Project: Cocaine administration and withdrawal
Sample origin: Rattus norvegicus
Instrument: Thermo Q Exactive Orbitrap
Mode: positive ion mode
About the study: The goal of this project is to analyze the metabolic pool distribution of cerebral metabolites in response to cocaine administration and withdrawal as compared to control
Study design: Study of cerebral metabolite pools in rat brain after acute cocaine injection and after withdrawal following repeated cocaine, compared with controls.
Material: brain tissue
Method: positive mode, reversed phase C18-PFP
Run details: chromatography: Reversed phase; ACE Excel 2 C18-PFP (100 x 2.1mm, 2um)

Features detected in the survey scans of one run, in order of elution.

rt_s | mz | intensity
31 | 146.2 | 9.5e5
33 | 164.8 | 1.2e6
33 | 180.1 | 1.6e5
33 | 150.9 | 3.0e6
33 | 218.8 | 9.3e5
33 | 138.9 | 7.4e5
33 | 180.9 | 2.3e5
33 | 234.0 | 2.0e5
34 | 123.0 | 5.4e6
34 | 136.9 | 2.4e6
34 | 119.1 | 6.8e5
34 | 166.1 | 4.1e5
34 | 246.8 | 1.7e5
34 | 149.0 | 1.6e5
34 | 135.1 | 1.4e5
34 | 103.3 | 9.9e5
34 | 105.1 | 7.6e5
34 | 166.9 | 6.5e5
34 | 138.0 | 5.0e5
34 | 178.9 | 4.7e5
34 | 89.2 | 4.4e5
34 | 232.8 | 4.2e5
34 | 220.8 | 2.9e5
34 | 234.8 | 2.3e5
34 | 121.1 | 1.9e5
34 | 133.1 | 4.4e5
34 | 219.9 | 3.0e5
35 | 147.1 | 2.1e6
38 | 168.9 | 7.1e5
38 | 191.0 | 5.0e5
38 | 107.1 | 4.8e5
38 | 207.0 | 2.9e5
38 | 274.9 | 2.2e5
38 | 258.9 | 2.0e5
38 | 342.8 | 1.9e5
38 | 358.8 | 1.7e5
38 | 494.7 | 1.5e5
38 | 326.8 | 1.5e5
38 | 290.9 | 1.4e5
38 | 243.0 | 1.3e5
38 | 194.1 | 4.9e5
38 | 213.2 | 4.5e5
38 | 178.1 | 2.2e5
38 | 197.2 | 2.1e5
38 | 296.9 | 1.5e5
39 | 175.2 | 9.2e6
39 | 156.1 | 2.4e6
39 | 170.2 | 6.2e5
39 | 164.1 | 2.5e5
39 | 128.1 | 2.3e5
39 | 180.2 | 1.8e5
39 | 123.8 | 1.7e5
39 | 114.1 | 1.7e5
39 | 104.2 | 1.3e6
39 | 106.2 | 9.8e5
39 | 222.1 | 6.1e5
39 | 206.2 | 3.1e5
39 | 338.9 | 2.3e5
39 | 201.1 | 1.5e5
39 | 90.1 | 9.0e6
39 | 367.2 | 1.4e6
39 | 133.2 | 6.6e5
39 | 142.1 | 5.8e5
39 | 324.9 | 3.6e5
39 | 308.8 | 2.5e5
39 | 126.1 | 2.4e5
39 | 399.0 | 2.3e5
39 | 189.2 | 1.4e5
39 | 449.7 | 1.3e5
40 | 184.1 | 1.0e7
40 | 147.1 | 8.4e6
40 | 216.1 | 5.1e5
40 | 329.9 | 4.8e5
40 | 441.2 | 2.5e5
40 | 134.2 | 1.6e5
40 | 292.9 | 1.5e5
40 | 162.2 | 8.8e6
40 | 258.2 | 4.7e6
40 | 120.2 | 1.7e6
40 | 132.2 | 5.2e5
40 | 265.1 | 1.9e5
41 | 148.1 | 8.9e6
41 | 333.7 | 1.9e5
41 | 306.9 | 1.4e5
41 | 198.2 | 1.1e6
41 | 334.8 | 4.4e5
41 | 327.7 | 2.7e5
41 | 207.9 | 2.1e5
41 | 121.2 | 7.5e5
41 | 349.9 | 2.4e5
42 | 166.1 | 1.8e6
42 | 169.2 | 6.0e5
42 | 170.1 | 4.9e5
42 | 205.2 | 2.7e5
42 | 357.0 | 2.2e5
42 | 248.1 | 2.0e5
42 | 202.0 | 1.8e5
42 | 241.1 | 1.6e5
42 | 286.0 | 1.3e6
42 | 465.7 | 2.5e5
42 | 309.1 | 1.4e5
42 | 188.0 | 1.4e5
43 | 278.9 | 9.2e5
43 | 285.4 | 4.4e5
43 | 194.9 | 1.4e5
43 | 472.8 | 1.3e5
43 | 146.2 | 2.8e5
43 | 222.1 | 2.2e5
43 | 310.2 | 1.3e5
43 | 181.0 | 1.3e5
44 | 440.8 | 1.0e6
44 | 191.1 | 8.2e5
44 | 99.1 | 3.8e5
44 | 173.1 | 2.8e5
44 | 127.2 | 2.7e5
44 | 360.0 | 2.6e5
44 | 153.0 | 2.4e5
44 | 131.1 | 2.1e5
44 | 104.2 | 1.2e6
44 | 124.9 | 1.2e6
44 | 684.9 | 8.4e5
44 | 782.8 | 7.4e5
44 | 203.2 | 7.0e5
44 | 110.3 | 6.8e5
44 | 324.9 | 2.6e5
44 | 514.9 | 2.0e5
44 | 342.9 | 1.7e5
44 | 93.1 | 9.3e6
44 | 111.0 | 1.1e6
44 | 185.0 | 6.9e5
45 | 116.1 | 2.6e7
45 | 230.9 | 6.2e5
45 | 207.7 | 3.1e5
45 | 458.0 | 2.2e5
45 | 124.3 | 1.8e5
47 | 602.8 | 1.9e5
48 | 352.9 | 1.6e5
48 | 198.1 | 1.5e5
48 | 272.0 | 5.3e5
48 | 508.8 | 3.9e5
49 | 758.8 | 3.2e5
49 | 175.2 | 2.1e6
49 | 486.7 | 4.6e5
50 | 522.0 | 6.7e5
50 | 504.7 | 6.4e5
50 | 203.1 | 1.4e5
51 | 255.1 | 2.5e6
52 | 150.1 | 1.2e6
53 | 135.1 | 1.8e5
54 | 666.8 | 7.9e5
54 | 683.9 | 6.0e5
55 | 278.1 | 9.0e5
55 | 160.2 | 4.0e5
56 | 136.1 | 3.1e5
56 | 416.8 | 1.3e5
56 | 433.9 | 1.6e5
57 | 666.8 | 6.4e5
57 | 683.9 | 3.9e5
57 | 154.1 | 1.8e5
58 | 784.0 | 6.3e5
58 | 234.9 | 1.1e6
58 | 209.9 | 2.8e5
58 | 234.1 | 1.4e5
59 | 118.1 | 2.8e7
59 | 146.1 | 8.6e5
59 | 244.0 | 4.6e5
62 | 130.2 | 1.7e5
62 | 828.1 | 1.7e5
63 | 189.1 | 2.4e5
63 | 828.8 | 1.1e6
63 | 846.0 | 5.6e5
65 | 256.1 | 1.7e5
65 | 204.2 | 9.6e5
66 | 170.1 | 8.7e6
66 | 998.0 | 2.8e5
66 | 338.8 | 1.6e5
66 | 130.2 | 4.5e5
67 | 169.1 | 1.3e6
67 | 336.9 | 4.7e5
67 | 672.5 | 3.3e5
67 | 185.0 | 1.5e5
67 | 124.1 | 1.4e6
67 | 671.8 | 1.3e5
68 | 488.5 | 1.4e5
68 | 153.1 | 2.2e7
68 | 304.7 | 1.3e5
68 | 198.1 | 3.7e6
68 | 150.1 | 3.0e6
68 | 533.6 | 2.8e5
69 | 990.9 | 3.9e5
70 | 280.1 | 3.8e6
70 | 230.2 | 2.3e5
70 | 123.1 | 1.9e5
70 | 149.1 | 1.5e5
70 | 137.1 | 1.0e6
70 | 114.2 | 8.8e5
70 | 166.1 | 1.9e5
74 | 658.0 | 4.3e5
74 | 666.7 | 2.2e5
74 | 739.2 | 5.1e5
74 | 316.2 | 4.0e5
74 | 747.6 | 3.3e5
74 | 317.9 | 1.9e5
75 | 819.9 | 3.4e5
75 | 820.8 | 3.0e5
75 | 748.2 | 1.9e5
75 | 828.6 | 3.8e5
76 | 901.1 | 5.6e5
76 | 909.6 | 2.1e5
76 | 910.1 | 5.0e5
76 | 901.7 | 3.6e5
76 | 982.2 | 3.5e5
76 | 202.2 | 2.6e5
76 | 918.2 | 1.3e5
77 | 153.1 | 5.3e5
77 | 124.2 | 4.1e5
77 | 259.1 | 3.7e5
77 | 991.3 | 1.6e5
77 | 139.1 | 1.9e5
77 | 107.2 | 1.9e5
77 | 312.1 | 1.7e5
77 | 391.0 | 1.6e5
78 | 330.7 | 3.6e5
78 | 332.1 | 1.6e5
78 | 221.1 | 1.4e5
78 | 225.1 | 1.9e7
78 | 241.0 | 6.1e5
78 | 223.1 | 5.7e5
78 | 448.8 | 5.4e5
78 | 162.0 | 3.7e5
78 | 353.6 | 7.1e5
78 | 130.1 | 6.9e5
78 | 288.8 | 2.0e5
78 | 387.1 | 1.7e5
78 | 147.1 | 1.3e5
80 | 233.2 | 4.9e5
80 | 374.1 | 2.1e5
80 | 429.7 | 7.2e5
80 | 488.7 | 2.5e5
80 | 673.4 | 1.9e5
80 | 186.1 | 6.3e6
80 | 425.7 | 1.0e6
80 | 222.1 | 4.0e5
80 | 366.9 | 2.5e5
80 | 375.0 | 1.5e5
81 | 182.1 | 1.4e7
81 | 362.8 | 4.4e5
81 | 370.9 | 3.5e5
81 | 245.1 | 1.1e6
81 | 326.1 | 2.1e5
82 | 118.2 | 9.0e5
82 | 344.1 | 2.0e5
83 | 196.1 | 6.7e5
83 | 174.2 | 1.4e5
83 | 387.1 | 1.3e5
83 | 238.1 | 9.4e5
83 | 119.1 | 7.4e5
83 | 136.1 | 4.7e5
83 | 150.9 | 2.7e5
84 | 181.1 | 1.9e5
85 | 386.0 | 2.1e5
85 | 164.2 | 1.9e5
85 | 145.2 | 1.6e5
86 | 152.1 | 2.4e5
86 | 102.2 | 2.3e5
86 | 135.1 | 2.2e5
86 | 175.2 | 1.3e5
87 | 312.7 | 7.7e5
87 | 468.4 | 6.6e5
87 | 268.1 | 1.3e5
87 | 341.8 | 1.5e5
88 | 252.2 | 5.7e5
88 | 501.0 | 2.7e5
88 | 503.2 | 1.8e5
88 | 132.2 | 2.8e7
88 | 262.9 | 1.0e6
88 | 538.0 | 3.1e5
88 | 262.1 | 1.5e5
88 | 276.1 | 1.5e5
88 | 86.3 | 1.4e5
90 | 284.0 | 2.0e6
90 | 269.0 | 3.5e6
90 | 551.7 | 9.8e5
90 | 269.0 | 2.8e6
90 | 536.8 | 2.7e6
90 | 698.8 | 2.1e5
90 | 804.6 | 1.6e5
91 | 402.8 | 1.7e6
91 | 402.1 | 2.8e5
91 | 536.2 | 1.7e5
91 | 135.1 | 2.9e7
91 | 265.9 | 8.6e5
91 | 399.8 | 4.8e5
91 | 89.3 | 1.4e5
92 | 132.2 | 2.3e7
92 | 262.9 | 5.9e5
92 | 262.2 | 1.3e5
93 | 379.8 | 1.4e5
94 | 159.2 | 6.5e5
95 | 126.2 | 3.0e5
95 | 310.2 | 2.8e5
95 | 455.9 | 1.4e5
96 | 294.1 | 3.8e6
96 | 212.1 | 1.5e5
96 | 180.1 | 6.1e5
97 | 288.1 | 3.2e5
97 | 96.0 | 2.5e5
98 | 371.1 | 6.4e5
98 | 285.0 | 3.2e5
98 | 210.0 | 1.4e5
100 | 183.1 | 2.9e5
101 | 198.1 | 2.7e5
101 | 315.1 | 1.9e5
101 | 285.1 | 1.7e5
101 | 179.2 | 1.3e5
102 | 423.3 | 1.6e5
104 | 243.3 | 1.3e5
104 | 209.1 | 1.3e7
104 | 416.9 | 4.1e5
104 | 298.1 | 1.3e5
106 | 249.1 | 2.1e5
106 | 371.1 | 1.8e5
106 | 186.1 | 1.7e5
108 | 96.1 | 2.6e5
111 | 360.1 | 2.7e5
111 | 413.9 | 1.7e5
112 | 174.2 | 2.1e7
112 | 347.0 | 6.7e5
112 | 346.1 | 1.5e5
112 | 151.2 | 1.8e5
112 | 247.2 | 3.4e5
112 | 338.9 | 1.3e5
113 | 166.1 | 2.1e7
113 | 330.8 | 5.9e5
113 | 330.2 | 1.4e5
113 | 225.1 | 1.3e5
114 | 198.1 | 4.0e6
114 | 441.7 | 3.1e5
114 | 277.1 | 2.5e5
114 | 96.0 | 2.3e5
116 | 328.1 | 1.3e6
116 | 360.1 | 2.1e5
118 | 343.2 | 2.0e5
118 | 95.7 | 1.8e5
118 | 210.1 | 1.5e5
118 | 519.9 | 1.0e6
118 | 269.1 | 7.9e5
118 | 382.2 | 1.6e5
119 | 196.1 | 4.0e5
119 | 501.2 | 1.4e5
120 | 133.1 | 1.6e5
120 | 150.1 | 1.3e5
121 | 451.5 | 1.8e5
122 | 220.1 | 5.1e6
122 | 438.7 | 4.5e5
122 | 460.9 | 1.8e5
122 | 384.2 | 2.3e5
123 | 520.0 | 1.6e5
123 | 358.0 | 2.9e6
123 | 714.9 | 1.5e6
123 | 374.9 | 1.4e6
123 | 316.3 | 1.5e5
123 | 731.7 | 1.4e5
124 | 374.1 | 1.9e5
124 | 342.0 | 1.5e5
125 | 419.9 | 1.6e5
125 | 189.1 | 1.5e5
125 | 212.1 | 1.4e5
126 | 438.9 | 3.1e5
127 | 375.7 | 2.0e5
127 | 238.2 | 1.4e5
127 | 469.4 | 8.0e5
128 | 625.2 | 2.6e5
128 | 403.2 | 1.5e5
129 | 357.9 | 4.1e5
129 | 162.1 | 1.6e5
129 | 374.8 | 1.5e5
130 | 227.2 | 2.0e5
131 | 501.2 | 7.7e5
131 | 499.1 | 7.0e5
132 | 367.1 | 9.2e5
132 | 418.3 | 2.2e5
133 | 210.2 | 1.5e7
133 | 209.3 | 2.1e6
133 | 196.2 | 1.5e6
133 | 405.0 | 6.5e5
133 | 419.0 | 6.0e5
133 | 404.2 | 1.4e5
133 | 413.9 | 4.2e5
133 | 399.9 | 5.6e5
133 | 471.9 | 3.9e5
133 | 707.0 | 2.4e5
133 | 354.2 | 1.3e5
134 | 205.1 | 3.7e7
134 | 408.9 | 2.4e6
134 | 816.6 | 2.9e5
134 | 188.2 | 2.5e5
134 | 288.3 | 1.6e5
135 | 256.1 | 5.4e5
138 | 316.3 | 1.5e5
